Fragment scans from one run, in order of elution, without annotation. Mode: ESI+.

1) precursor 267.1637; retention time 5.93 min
95.080 [52] | 141.092 [48] | 179.110 [62] | 209.115 [100] | 243.025 [33]
249.154 [91] | 250.105 [71]

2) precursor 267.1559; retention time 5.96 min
158.999 [74] | 207.196 [87] | 215.029 [100] | 227.006 [48] | 231.099 [31]
237.011 [72] | 245.050 [30] | 245.109 [80] | 251.192 [94]

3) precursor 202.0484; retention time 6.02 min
85.102 [22] | 130.951 [11] | 133.094 [20] | 202.046 [100]

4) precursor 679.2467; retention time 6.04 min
337.104 [48] | 338.107 [12] | 339.121 [2] | 364.980 [2] | 365.008 [2]
365.138 [100] | 366.140 [24] | 367.142 [4] | 367.175 [2]

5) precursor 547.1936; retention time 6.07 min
200.097 [3] | 233.081 [16] | 234.085 [3] | 318.192 [2] | 336.224 [3]
336.986 [3] | 337.106 [100] | 338.077 [6] | 338.105 [21] | 339.107 [9]
365.138 [3] | 388.297 [3] | 389.144 [2] | 437.211 [3]

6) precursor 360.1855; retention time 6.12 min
89.061 [4] | 105.035 [17] | 147.049 [2] | 163.001 [3] | 163.076 [100]
164.044 [3] | 164.079 [12] | 215.006 [2] | 266.017 [3] | 267.040 [3]
279.225 [3] | 295.258 [3] | 299.121 [3] | 339.193 [4]

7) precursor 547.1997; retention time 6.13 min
102.071 [5] | 164.103 [6] | 216.925 [4] | 227.134 [3] | 232.975 [3]
233.078 [12] | 321.125 [4] | 337.106 [100] | 337.198 [3] | 338.106 [16]
366.109 [3] | 371.230 [3] | 411.111 [4] | 545.224 [4]

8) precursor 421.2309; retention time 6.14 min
183.215 [12] | 221.041 [13] | 221.068 [17] | 238.991 [15] | 321.102 [20]
321.148 [15] | 322.146 [12] | 333.168 [14] | 337.186 [11] | 345.936 [19]
352.864 [16] | 365.124 [35] | 366.120 [13] | 421.228 [100]

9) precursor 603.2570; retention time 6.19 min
133.082 [11] | 199.076 [10] | 261.110 [16] | 323.150 [12] | 365.132 [100]
366.135 [31] | 367.155 [11] | 367.247 [80] | 368.242 [30] | 368.263 [25]
375.150 [12] | 428.200 [14] | 436.088 [13] | 515.297 [15]

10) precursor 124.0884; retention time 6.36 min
124.089 [100]

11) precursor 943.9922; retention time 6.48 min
244.968 [81] | 258.819 [32] | 284.272 [58] | 287.149 [51] | 301.056 [59]
338.100 [100] | 514.242 [38] | 516.821 [43] | 595.250 [72] | 599.201 [35]
606.101 [42] | 692.140 [43] | 699.009 [43] | 734.914 [57]

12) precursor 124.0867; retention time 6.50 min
123.097 [17] | 124.040 [18] | 124.070 [31] | 124.088 [100]

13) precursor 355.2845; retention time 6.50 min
214.147 [24] | 222.058 [35] | 227.091 [19] | 233.084 [15] | 250.955 [23]
267.224 [18] | 269.169 [18] | 285.258 [17] | 313.070 [24] | 313.298 [22]
331.292 [25] | 332.274 [5] | 335.213 [24] | 355.280 [100]

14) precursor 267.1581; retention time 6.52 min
80.950 [98] | 125.050 [86] | 233.186 [88] | 245.058 [89] | 248.963 [27]
249.146 [79] | 249.229 [76] | 249.251 [100] | 265.188 [24]

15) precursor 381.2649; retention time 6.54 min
181.064 [72] | 247.901 [88] | 250.048 [53] | 260.851 [91] | 313.181 [35]
313.206 [40] | 330.186 [90] | 344.239 [41] | 357.189 [56] | 361.836 [100]
363.308 [41] | 379.220 [88]

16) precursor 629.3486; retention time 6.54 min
101.062 [19] | 111.040 [24] | 147.070 [46] | 201.120 [45] | 215.135 [34]
279.208 [24] | 283.129 [18] | 285.242 [17] | 337.095 [22] | 415.236 [27]
439.227 [18] | 585.183 [22] | 627.342 [18] | 629.356 [100]

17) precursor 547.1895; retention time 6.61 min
189.057 [3] | 233.082 [13] | 235.091 [4] | 283.834 [4] | 320.916 [3]
335.203 [3] | 337.012 [9] | 337.104 [100] | 338.104 [17] | 339.107 [3]
419.283 [4] | 545.279 [3] | 545.342 [5] | 545.395 [3]

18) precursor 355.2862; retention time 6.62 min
101.062 [70] | 131.092 [45] | 169.154 [13] | 231.219 [37] | 245.156 [38]
266.059 [32] | 274.338 [15] | 303.152 [45] | 311.066 [34] | 331.309 [100]
353.275 [35]

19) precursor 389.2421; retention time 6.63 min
185.116 [12] | 186.120 [1] | 187.118 [1] | 249.087 [40] | 249.201 [1]
250.069 [2] | 250.095 [4] | 251.934 [1] | 261.107 [2] | 311.197 [2]
369.457 [1] | 387.185 [1] | 387.221 [3] | 389.241 [100]

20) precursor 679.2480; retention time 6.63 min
323.107 [2] | 337.105 [56] | 338.100 [10] | 365.137 [100] | 366.142 [28]
367.144 [3] | 381.267 [2]

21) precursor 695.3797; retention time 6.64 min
337.009 [2] | 337.106 [71] | 338.036 [3] | 338.068 [3] | 338.110 [15]
381.262 [100] | 382.268 [23] | 383.270 [4]

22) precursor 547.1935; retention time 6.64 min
191.054 [4] | 206.060 [3] | 233.064 [5] | 233.084 [11] | 261.104 [4]
321.941 [3] | 336.897 [3] | 337.103 [100] | 337.241 [3] | 338.107 [27]
339.110 [6] | 340.085 [4] | 482.903 [4] | 545.328 [16]

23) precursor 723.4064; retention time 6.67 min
293.210 [4] | 337.098 [7] | 365.138 [100] | 366.143 [31] | 367.220 [4]
381.265 [46] | 382.054 [6] | 382.182 [5] | 382.223 [5] | 382.269 [15]
392.050 [4] | 413.279 [4] | 495.215 [4] | 721.472 [12]

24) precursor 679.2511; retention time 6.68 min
325.234 [2] | 337.104 [66] | 338.049 [2] | 338.106 [9] | 339.109 [2]
365.138 [100] | 366.140 [33] | 367.137 [5] | 677.446 [4]

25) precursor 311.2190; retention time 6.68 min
165.086 [9] | 246.059 [7] | 264.999 [4] | 266.913 [7] | 309.160 [5]
309.209 [6] | 311.215 [100]

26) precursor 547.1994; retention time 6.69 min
233.084 [15] | 234.074 [4] | 261.118 [5] | 282.000 [5] | 289.201 [5]
337.037 [4] | 337.107 [100] | 338.075 [5] | 338.112 [31] | 365.138 [6]
373.205 [3] | 405.100 [4] | 491.186 [5] | 545.321 [17]

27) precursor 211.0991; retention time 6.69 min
105.037 [13] | 106.037 [4] | 123.034 [6] | 149.056 [100] | 150.036 [14]
188.985 [13]

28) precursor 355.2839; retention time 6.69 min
126.081 [8] | 218.867 [8] | 221.034 [9] | 222.048 [8] | 251.291 [8]
267.056 [8] | 316.104 [12] | 331.213 [9] | 331.271 [10] | 331.306 [21]
353.196 [9] | 353.298 [7] | 353.362 [12] | 355.279 [100]

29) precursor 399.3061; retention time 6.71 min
161.099 [23] | 224.074 [76] | 247.081 [77] | 249.133 [20] | 255.227 [65]
271.206 [15] | 285.070 [42] | 314.144 [44] | 329.188 [65] | 331.041 [58]
333.658 [20] | 347.071 [20] | 397.236 [100]

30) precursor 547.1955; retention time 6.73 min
191.024 [5] | 233.081 [30] | 261.106 [4] | 336.996 [5] | 337.046 [9]
337.103 [100] | 338.118 [20] | 339.113 [7] | 365.137 [4] | 399.051 [8]
410.962 [6] | 503.332 [4] | 545.325 [8] | 545.374 [6]

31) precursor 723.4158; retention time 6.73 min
314.838 [5] | 337.097 [10] | 337.121 [6] | 343.219 [8] | 365.045 [10]
365.092 [21] | 365.135 [93] | 366.139 [30] | 367.116 [7] | 367.147 [6]
367.258 [6] | 381.184 [14] | 381.261 [100] | 382.189 [5]

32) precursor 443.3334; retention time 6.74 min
163.047 [46] | 179.072 [45] | 233.081 [78] | 234.081 [58] | 245.011 [33]
259.032 [66] | 287.105 [52] | 315.093 [100] | 325.278 [45] | 333.090 [53]
347.169 [32] | 348.134 [39] | 368.163 [37] | 404.974 [34]

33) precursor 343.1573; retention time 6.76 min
95.066 [4] | 105.035 [19] | 111.040 [4] | 135.081 [6] | 142.133 [7]
163.077 [100] | 164.053 [6] | 164.079 [24] | 218.024 [2] | 255.217 [4]
323.273 [4] | 326.030 [4] | 341.197 [4] | 341.268 [81]

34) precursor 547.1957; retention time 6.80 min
108.093 [8] | 201.103 [11] | 233.078 [24] | 255.042 [9] | 283.004 [9]
328.280 [8] | 337.050 [11] | 337.102 [100] | 338.107 [33] | 340.125 [8]
365.144 [12] | 377.186 [8] | 437.173 [8] | 545.277 [10]

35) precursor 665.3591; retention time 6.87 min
184.969 [38] | 207.103 [44] | 265.111 [75] | 307.132 [50] | 325.211 [37]
349.165 [48] | 353.079 [100] | 365.110 [37] | 365.145 [66] | 401.228 [36]
452.213 [46] | 535.297 [48] | 663.362 [82] | 663.468 [86]

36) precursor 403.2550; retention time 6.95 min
145.128 [13] | 185.112 [13] | 234.080 [17] | 247.242 [11] | 249.055 [18]
249.090 [51] | 250.094 [7] | 304.130 [14] | 328.236 [16] | 331.230 [18]
337.111 [35] | 338.234 [9] | 340.204 [12] | 403.252 [100]

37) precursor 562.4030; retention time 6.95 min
101.041 [23] | 129.045 [31] | 225.082 [23] | 255.192 [43] | 273.201 [43]
275.085 [21] | 327.246 [100] | 328.257 [27] | 329.144 [42] | 345.256 [35]
403.204 [21] | 433.254 [26] | 473.317 [28] | 545.379 [23]

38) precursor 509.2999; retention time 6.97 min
147.087 [15] | 191.055 [15] | 221.139 [18] | 227.225 [21] | 237.090 [14]
265.239 [15] | 301.066 [18] | 303.184 [20] | 337.108 [40] | 384.150 [12]
486.075 [13] | 506.283 [10] | 506.933 [25] | 509.307 [100]

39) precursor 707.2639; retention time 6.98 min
233.083 [5] | 251.044 [3] | 337.007 [5] | 337.105 [29] | 338.124 [8]
365.135 [100] | 366.086 [6] | 366.132 [19] | 367.143 [11] | 369.310 [3]
390.926 [3] | 395.229 [10] | 395.258 [19] | 396.293 [5]

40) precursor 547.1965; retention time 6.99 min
101.044 [5] | 201.111 [12] | 233.081 [18] | 234.079 [5] | 255.197 [9]
273.172 [5] | 327.236 [8] | 329.161 [6] | 337.105 [100] | 338.105 [22]
339.121 [8] | 473.317 [13] | 545.375 [5] | 545.402 [7]

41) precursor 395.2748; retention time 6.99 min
105.072 [53] | 107.090 [28] | 109.107 [25] | 201.173 [26] | 247.216 [29]
262.261 [34] | 303.132 [19] | 313.247 [20] | 337.100 [100] | 338.099 [68]
339.104 [25] | 359.169 [27] | 378.315 [29] | 393.306 [33]

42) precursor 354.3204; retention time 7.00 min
99.062 [16] | 147.080 [16] | 169.118 [23] | 181.064 [19] | 247.246 [8]
314.286 [18] | 317.225 [22] | 331.297 [76] | 332.308 [47] | 352.228 [38]
354.320 [100]

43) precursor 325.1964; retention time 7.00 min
143.110 [42] | 151.116 [43] | 167.135 [48] | 175.080 [12] | 184.988 [64]
186.220 [42] | 188.121 [53] | 247.231 [100] | 284.987 [43] | 285.276 [59]
295.748 [16] | 307.265 [16] | 323.172 [57] | 323.272 [18]

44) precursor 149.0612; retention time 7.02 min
105.034 [49] | 106.109 [4] | 149.060 [100]

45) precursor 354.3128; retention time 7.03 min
113.079 [37] | 161.102 [30] | 174.109 [43] | 182.970 [32] | 217.089 [21]
218.096 [36] | 240.124 [20] | 331.191 [20] | 331.211 [20] | 331.267 [16]
331.302 [100] | 332.296 [58] | 352.211 [15] | 352.259 [29]

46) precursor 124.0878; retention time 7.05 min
123.082 [10] | 124.053 [20] | 124.087 [100]

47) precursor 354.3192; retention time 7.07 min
97.100 [100] | 113.082 [78] | 118.078 [99] | 163.078 [74] | 179.143 [74]
187.097 [69] | 225.057 [69] | 234.085 [83] | 260.897 [25] | 261.214 [46]
331.289 [74] | 332.273 [58] | 332.310 [43] | 349.327 [57]

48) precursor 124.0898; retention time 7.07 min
124.041 [8] | 124.086 [100]

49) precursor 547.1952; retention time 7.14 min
171.067 [4] | 187.110 [5] | 208.970 [5] | 229.117 [5] | 233.066 [10]
300.034 [4] | 327.248 [5] | 330.200 [4] | 337.101 [100] | 338.105 [23]
339.102 [4] | 345.265 [4] | 382.349 [4] | 545.379 [4]

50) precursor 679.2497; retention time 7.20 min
336.996 [2] | 337.105 [46] | 338.105 [16] | 365.051 [3] | 365.135 [100]
366.073 [6] | 366.141 [21]

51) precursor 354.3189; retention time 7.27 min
98.982 [21] | 117.073 [13] | 189.184 [23] | 278.015 [14] | 295.283 [12]
312.342 [15] | 313.155 [13] | 313.292 [22] | 331.231 [17] | 331.301 [100]
332.304 [17] | 334.186 [7] | 338.344 [22] | 354.316 [51]

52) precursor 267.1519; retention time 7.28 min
95.085 [48] | 151.043 [44] | 163.031 [36] | 179.143 [52] | 183.119 [40]
227.202 [40] | 249.146 [100] | 250.026 [29]

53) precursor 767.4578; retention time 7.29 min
303.222 [4] | 304.264 [3] | 325.228 [3] | 337.117 [3] | 402.199 [4]
423.235 [4] | 423.301 [5] | 441.218 [4] | 495.247 [3] | 549.369 [4]
559.309 [4] | 581.364 [4] | 695.375 [4] | 767.455 [100]

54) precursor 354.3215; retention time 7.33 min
93.034 [21] | 99.063 [11] | 108.052 [20] | 115.057 [11] | 172.015 [17]
217.084 [6] | 218.950 [14] | 245.228 [25] | 310.328 [23] | 313.296 [16]
324.331 [11] | 331.303 [100] | 333.309 [20] | 354.318 [28]

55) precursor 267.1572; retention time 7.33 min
243.046 [15] | 263.076 [18] | 265.209 [12] | 265.256 [13] | 267.154 [100]

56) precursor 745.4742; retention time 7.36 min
111.051 [39] | 129.058 [79] | 147.053 [24] | 183.096 [43] | 201.114 [100]
255.159 [31] | 329.158 [48] | 401.213 [95] | 527.304 [26] | 529.229 [24]
545.359 [28] | 601.283 [21] | 655.399 [23] | 673.443 [25]

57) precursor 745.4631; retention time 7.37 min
129.059 [49] | 183.103 [45] | 201.111 [81] | 255.182 [38] | 255.192 [45]
273.207 [21] | 327.253 [66] | 329.168 [28] | 345.263 [39] | 401.220 [100]
473.286 [48] | 527.364 [20] | 529.270 [46] | 673.405 [56]

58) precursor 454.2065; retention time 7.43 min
251.046 [6] | 252.055 [4] | 272.976 [3] | 273.030 [25] | 274.035 [6]
413.077 [4] | 413.185 [100] | 414.036 [3] | 414.186 [22] | 415.193 [3]
417.337 [3] | 431.211 [3] | 432.199 [3] | 454.200 [3]

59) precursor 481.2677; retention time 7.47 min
196.111 [6] | 196.996 [8] | 261.114 [11] | 341.047 [7] | 341.111 [62]
342.054 [6] | 342.112 [17] | 365.137 [8] | 391.222 [6] | 393.112 [6]
413.152 [9] | 413.174 [11] | 414.266 [8] | 481.270 [100]

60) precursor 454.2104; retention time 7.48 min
251.044 [3] | 273.028 [13] | 274.039 [3] | 413.184 [100] | 414.191 [19]
415.184 [4]

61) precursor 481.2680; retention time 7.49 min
185.124 [3] | 233.033 [3] | 254.142 [2] | 337.078 [3] | 341.113 [42]
342.108 [6] | 343.083 [2] | 365.137 [3] | 413.093 [3] | 413.137 [3]
413.178 [5] | 479.254 [2] | 479.582 [3] | 481.269 [100]

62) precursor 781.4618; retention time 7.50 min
145.910 [3] | 184.059 [2] | 250.987 [2] | 251.048 [32] | 252.040 [5]
273.161 [2] | 337.107 [2] | 391.210 [4] | 455.179 [2] | 471.170 [2]
478.320 [2] | 495.257 [3] | 709.324 [3] | 781.469 [100]

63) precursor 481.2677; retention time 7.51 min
162.040 [3] | 185.111 [4] | 186.113 [3] | 192.007 [3] | 196.963 [3]
197.000 [4] | 314.285 [2] | 341.113 [25] | 341.230 [2] | 342.112 [7]
343.124 [2] | 358.978 [2] | 413.141 [2] | 481.268 [100]

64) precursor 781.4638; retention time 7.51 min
251.052 [14] | 252.038 [4] | 295.136 [2] | 337.122 [6] | 391.220 [5]
509.248 [2] | 510.265 [3] | 563.329 [4] | 563.366 [3] | 583.224 [5]
655.327 [3] | 709.272 [2] | 745.403 [2] | 781.474 [100]

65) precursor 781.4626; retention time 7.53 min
337.116 [1] | 365.118 [3] | 441.213 [2] | 455.240 [2] | 495.282 [1]
509.233 [2] | 509.286 [2] | 509.313 [2] | 511.261 [2] | 565.353 [2]
655.354 [2] | 709.416 [3] | 710.406 [3] | 781.466 [100]

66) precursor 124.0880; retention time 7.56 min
116.066 [4] | 124.088 [100]

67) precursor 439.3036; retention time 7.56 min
107.083 [5] | 163.102 [4] | 231.184 [5] | 235.184 [5] | 241.198 [4]
274.167 [5] | 300.925 [3] | 391.049 [3] | 413.868 [3] | 424.352 [4]
437.287 [15] | 437.333 [3] | 437.451 [3] | 439.304 [100]

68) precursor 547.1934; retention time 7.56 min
89.053 [5] | 145.104 [7] | 145.123 [7] | 146.126 [8] | 185.084 [6]
233.075 [12] | 247.068 [5] | 265.075 [12] | 337.018 [10] | 337.109 [100]
338.108 [16] | 401.206 [6] | 405.234 [11] | 409.187 [11]

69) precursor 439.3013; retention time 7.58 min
127.153 [11] | 184.883 [8] | 188.037 [10] | 266.152 [10] | 313.179 [9]
323.282 [16] | 337.103 [15] | 376.171 [6] | 405.334 [10] | 435.976 [11]
437.225 [18] | 437.279 [32] | 437.324 [9] | 439.306 [100]

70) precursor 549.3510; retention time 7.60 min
185.114 [6] | 233.071 [4] | 254.983 [4] | 265.078 [6] | 265.088 [7]
337.102 [50] | 338.096 [5] | 338.114 [7] | 340.100 [4] | 365.094 [4]
405.237 [7] | 406.253 [4] | 409.190 [14] | 549.351 [100]

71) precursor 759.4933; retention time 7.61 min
111.048 [52] | 201.117 [100] | 255.196 [51] | 256.194 [38] | 327.250 [41]
329.167 [51] | 341.268 [68] | 366.138 [46] | 415.229 [80] | 445.229 [51]
541.376 [68] | 542.344 [38] | 615.340 [63] | 687.427 [66]

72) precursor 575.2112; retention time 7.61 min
147.046 [21] | 215.133 [39] | 233.082 [21] | 255.198 [26] | 261.109 [54]
301.200 [22] | 337.092 [51] | 341.270 [70] | 342.272 [21] | 365.133 [100]
366.147 [21] | 429.219 [24] | 429.247 [26] | 555.374 [47]

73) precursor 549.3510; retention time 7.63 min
133.977 [5] | 185.112 [8] | 233.084 [14] | 247.067 [7] | 265.093 [6]
337.105 [100] | 338.095 [18] | 339.116 [9] | 405.238 [5] | 409.175 [9]
409.195 [9] | 410.209 [5] | 547.270 [5] | 549.349 [39]

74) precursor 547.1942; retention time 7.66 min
233.050 [12] | 233.085 [18] | 265.091 [10] | 336.983 [9] | 337.105 [100]
338.064 [9] | 338.102 [17] | 339.100 [7] | 365.150 [7] | 386.934 [6]
409.194 [8] | 410.004 [7] | 473.299 [7] | 545.320 [6]

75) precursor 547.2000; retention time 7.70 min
186.124 [8] | 233.035 [8] | 233.083 [30] | 234.078 [7] | 265.071 [7]
302.291 [9] | 337.058 [21] | 337.103 [100] | 337.361 [7] | 338.109 [16]
339.106 [7] | 365.135 [13] | 409.183 [11] | 545.227 [8]

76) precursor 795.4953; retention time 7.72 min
262.111 [1] | 337.009 [1] | 455.228 [2] | 455.262 [2] | 483.289 [1]
523.284 [2] | 577.362 [2] | 669.352 [2] | 723.381 [1] | 723.424 [2]
724.414 [2] | 779.593 [1] | 793.480 [2] | 795.486 [100]

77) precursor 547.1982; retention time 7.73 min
129.055 [6] | 201.113 [7] | 204.059 [5] | 233.060 [19] | 233.081 [24]
234.075 [8] | 235.056 [6] | 306.249 [4] | 337.030 [6] | 337.105 [100]
338.066 [8] | 338.110 [19] | 339.108 [5] | 416.344 [6]

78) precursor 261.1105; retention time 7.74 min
139.059 [6] | 261.112 [100]

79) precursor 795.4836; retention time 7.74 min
255.068 [3] | 337.099 [3] | 365.136 [4] | 455.182 [2] | 455.226 [2]
495.309 [2] | 509.318 [2] | 523.271 [2] | 563.363 [2] | 669.344 [5]
679.338 [2] | 709.417 [2] | 723.447 [3] | 795.487 [100]

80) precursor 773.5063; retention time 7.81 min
201.117 [65] | 215.134 [83] | 255.192 [51] | 301.203 [52] | 341.260 [65]
342.264 [56] | 365.132 [73] | 415.236 [88] | 416.245 [53] | 429.247 [88]
541.343 [55] | 541.377 [50] | 629.367 [100] | 701.455 [58]

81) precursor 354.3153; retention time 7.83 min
75.023 [15] | 97.099 [16] | 100.061 [15] | 117.070 [28] | 147.086 [16]
226.951 [25] | 295.264 [18] | 313.298 [31] | 331.258 [20] | 331.313 [100]
332.251 [19] | 332.308 [44] | 349.308 [44] | 354.318 [41]

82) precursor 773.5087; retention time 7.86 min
129.057 [17] | 201.106 [23] | 215.127 [19] | 255.188 [19] | 327.252 [17]
341.271 [100] | 365.139 [18] | 415.234 [78] | 429.241 [19] | 501.301 [22]
541.377 [20] | 542.354 [20] | 629.332 [27] | 629.371 [25]

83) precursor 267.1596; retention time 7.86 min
128.082 [100] | 235.051 [97] | 248.245 [44] | 250.146 [79]

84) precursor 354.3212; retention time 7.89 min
75.024 [15] | 113.071 [10] | 117.079 [10] | 118.078 [15] | 119.057 [10]
120.036 [13] | 173.111 [11] | 313.301 [30] | 314.298 [13] | 331.264 [24]
331.300 [100] | 332.311 [14] | 352.230 [12] | 354.322 [70]

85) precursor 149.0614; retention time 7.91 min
105.038 [30] | 127.854 [16] | 149.060 [100]

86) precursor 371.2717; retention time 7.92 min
96.016 [2] | 122.107 [6] | 226.010 [5] | 231.102 [7] | 233.066 [2]
245.119 [5] | 283.137 [2] | 283.270 [5] | 289.764 [2] | 334.149 [5]
369.208 [2] | 371.269 [100]

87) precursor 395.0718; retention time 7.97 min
81.075 [22] | 109.096 [27] | 173.008 [22] | 278.153 [18] | 327.049 [16]
328.993 [12] | 337.100 [100] | 338.056 [19] | 338.098 [18] | 339.104 [13]
349.174 [22] | 353.287 [18] | 356.949 [23] | 377.325 [18]

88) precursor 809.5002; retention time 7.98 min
184.080 [2] | 264.936 [2] | 269.119 [2] | 275.168 [2] | 337.127 [2]
416.153 [2] | 437.197 [2] | 495.344 [2] | 509.289 [2] | 509.327 [2]
537.291 [3] | 577.347 [2] | 789.232 [2] | 809.504 [100]

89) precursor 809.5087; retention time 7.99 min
198.927 [2] | 249.180 [2] | 255.122 [2] | 323.140 [2] | 327.224 [2]
331.114 [2] | 337.087 [5] | 383.171 [2] | 430.261 [2] | 495.774 [2]
509.303 [5] | 577.366 [3] | 578.373 [2] | 809.503 [100]

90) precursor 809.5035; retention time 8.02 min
337.096 [1] | 342.209 [1] | 356.975 [1] | 453.901 [1] | 495.275 [2]
509.272 [2] | 509.311 [1] | 511.276 [1] | 537.311 [2] | 577.360 [2]
723.422 [1] | 806.686 [1] | 807.502 [1] | 809.500 [100]

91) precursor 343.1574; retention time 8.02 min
105.015 [6] | 105.033 [12] | 163.076 [100] | 163.204 [2] | 164.093 [10]
199.051 [6] | 285.013 [5] | 321.930 [10] | 335.065 [8] | 341.220 [5]

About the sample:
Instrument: maXis
Sample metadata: method: reverse phase C18, positive ESI, maXis II; run type: blank
Dataset: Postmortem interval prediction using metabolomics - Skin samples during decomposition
